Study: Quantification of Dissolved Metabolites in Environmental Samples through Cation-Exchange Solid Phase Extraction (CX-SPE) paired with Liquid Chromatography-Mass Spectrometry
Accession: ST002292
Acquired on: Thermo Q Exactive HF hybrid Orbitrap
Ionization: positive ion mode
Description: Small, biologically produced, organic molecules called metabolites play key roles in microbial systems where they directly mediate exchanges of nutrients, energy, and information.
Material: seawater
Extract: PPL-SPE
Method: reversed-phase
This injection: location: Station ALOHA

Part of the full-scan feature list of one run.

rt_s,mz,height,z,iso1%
98,386.145,1.1e5,-,-
98,96.081,8.8e4,-,-
98,213.925,8.5e4,-,-
98,436.216,7.8e4,-,-
98,310.129,6.9e4,-,-
98,295.118,6.3e4,-,-
99,196.170,2.7e5,-,-
99,297.145,1.4e5,-,-
99,326.124,9.9e4,-,-
99,367.128,8.6e4,-,-
99,299.113,8.0e4,-,-
99,371.134,6.8e4,-,-
99,428.156,6.7e4,-,-
99,447.347,6.5e4,-,-
99,344.207,6.5e4,-,-
99,446.166,6.3e4,-,-
99,241.107,6.3e4,-,-
99,222.558,1.1e5,-,-
99,177.552,7.1e4,-,-
99,442.135,6.2e4,-,-
99,360.223,3.3e5,-,-
99,268.118,1.7e5,-,-
99,368.134,7.2e4,-,-
99,178.123,6.9e4,-,-
99,273.110,6.4e4,-,-
100,253.165,1.0e5,-,-
100,249.160,9.3e4,-,-
100,347.168,9.0e4,-,-
100,416.155,9.0e4,-,-
100,295.092,8.3e4,-,-
100,324.108,6.7e4,-,-
100,397.113,6.4e4,-,-
100,277.098,6.2e4,-,-
100,388.254,6.4e4,-,-
100,279.144,6.3e4,-,-
100,181.034,6.1e4,-,-
101,110.522,1.1e5,-,-
101,152.071,9.2e4,-,-
101,168.054,8.8e4,-,-
101,193.107,6.5e4,-,-
101,238.165,6.4e4,-,-
101,117.960,6.2e4,-,-
101,115.076,2.4e5,-,-
101,139.087,1.4e5,-,-
101,140.071,1.0e5,-,-
101,185.559,8.0e4,-,-
101,99.014,7.3e4,-,-
101,170.081,7.1e4,-,-
101,183.065,7.1e4,-,-
101,335.110,6.9e4,-,-
101,227.139,6.4e4,-,-
101,379.244,6.0e4,-,-
101,226.107,8.8e4,-,-
101,142.086,6.6e4,-,-
101,164.071,6.4e4,-,-
102,182.081,1.9e5,-,-
102,213.110,7.6e4,-,-
102,307.187,6.8e4,-,-
102,273.926,6.8e4,-,-
102,165.077,6.7e4,-,-
102,246.170,6.5e4,-,-
102,482.227,1.1e5,-,-
102,119.086,9.8e4,-,-
102,236.186,6.4e4,-,-
103,248.186,8.5e4,-,-
103,126.092,7.9e4,-,-
103,169.050,6.8e4,-,-
103,319.129,6.8e4,-,-
103,141.055,2.0e5,-,-
103,311.160,1.1e5,-,-
103,223.154,6.9e4,-,-
103,294.064,1.1e5,-,-
103,161.081,8.6e4,-,-
103,289.126,7.1e4,-,-
103,203.092,6.3e4,-,-
104,291.134,1.9e5,-,-
104,287.113,6.4e4,-,-
104,333.116,1.0e5,-,-
104,234.990,7.7e4,-,-
104,328.160,2.7e5,-,-
104,357.223,1.0e5,-,-
104,245.136,7.5e4,-,-
105,124.076,1.6e5,-,-
105,356.192,1.3e5,-,-
105,385.255,1.3e5,-,-
105,458.260,7.2e4,-,-
105,214.253,6.4e4,-,-
105,362.179,2.6e5,-,-
105,213.925,9.1e4,-,-
105,232.992,6.8e4,-,-
105,112.076,3.0e5,-,-
105,170.118,1.8e5,-,-
105,139.112,7.3e4,-,-
106,400.254,4.3e5,1,20
106,238.201,4.1e5,1,14
106,223.133,8.2e4,-,-
106,166.086,6.3e4,-,-
106,316.176,6.2e4,-,-
106,149.096,6.1e4,-,-
106,193.144,3.6e5,-,-
